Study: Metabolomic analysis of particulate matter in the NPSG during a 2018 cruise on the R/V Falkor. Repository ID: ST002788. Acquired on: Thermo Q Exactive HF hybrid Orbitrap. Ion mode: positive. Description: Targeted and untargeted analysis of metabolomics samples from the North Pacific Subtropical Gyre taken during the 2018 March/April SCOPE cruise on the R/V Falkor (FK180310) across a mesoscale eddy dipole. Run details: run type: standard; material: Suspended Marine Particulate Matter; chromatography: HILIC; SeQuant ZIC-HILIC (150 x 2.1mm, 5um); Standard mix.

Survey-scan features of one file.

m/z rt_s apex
69.034 4 3.7e4
118.069 6 4.7e4
232.119 8 1.1e5
237.147 8 1.1e5
137.071 8 1.1e5
96.045 8 1.0e5
191.092 8 9.5e4
127.050 8 9.1e4
227.937 8 9.0e4
334.944 10 8.0e4
197.154 10 5.5e4
122.060 10 5.3e4
151.148 10 4.3e4
105.954 10 3.8e4
173.117 10 3.7e4
167.143 10 3.5e4
261.133 12 3.6e4
112.084 12 3.5e4
304.212 13 5.3e4
147.102 14 5.3e4
224.128 15 4.0e4
261.121 15 3.8e4
80.980 15 3.7e4
366.249 16 3.9e4
152.948 16 3.0e4
207.018 17 4.7e4
136.076 18 1.1e5
346.222 18 9.0e4
105.043 18 8.2e4
130.065 18 7.2e4
318.228 18 6.2e4
242.223 18 6.1e4
284.197 18 5.8e4
360.238 18 5.5e4
330.191 18 4.3e4
193.002 18 4.1e4
318.028 18 3.8e4
392.264 19 6.2e4
136.112 20 8.0e4
119.090 20 4.4e4
143.107 20 3.9e4
272.186 23 5.1e4
313.126 23 3.8e4
83.050 24 3.6e4
152.128 26 4.7e4
162.103 26 4.1e4
346.186 26 4.1e4
240.142 26 4.0e4
150.091 27 7.8e4
341.157 27 7.2e4
390.249 27 6.9e4
385.184 27 5.6e4
369.189 27 5.2e4
89.060 27 4.7e4
96.958 27 4.1e4
354.099 27 3.8e4
390.212 27 3.6e4
450.270 28 3.5e4
141.001 28 3.2e4
229.107 29 3.8e4
167.143 29 3.8e4
80.980 29 3.3e4
175.112 30 3.8e4
237.111 30 3.8e4
268.155 30 3.0e4
301.126 31 5.1e4
119.069 31 4.0e4
149.060 31 3.8e4
136.105 31 3.6e4
335.978 32 5.9e4
398.994 32 5.8e4
239.164 32 5.1e4
60.064 32 4.5e4
570.809 32 4.0e4
142.123 32 3.3e4
161.999 33 7.6e4
378.249 33 5.2e4
274.201 33 5.2e4
281.137 33 3.8e4
318.028 33 3.7e4
383.205 33 3.4e4
177.113 33 3.3e4
636.782 33 3.0e4
172.181 34 3.9e4
404.264 35 5.0e4
330.191 35 4.6e4
260.186 35 3.6e4
117.091 36 5.1e4
241.003 36 3.7e4
113.096 36 3.6e4
88.051 36 3.6e4
207.138 36 3.4e4
186.160 36 3.4e4
185.154 37 4.1e4
225.123 37 4.0e4
101.079 37 3.9e4
251.164 37 3.8e4
325.201 37 3.8e4
226.144 37 3.7e4
143.070 38 3.7e4
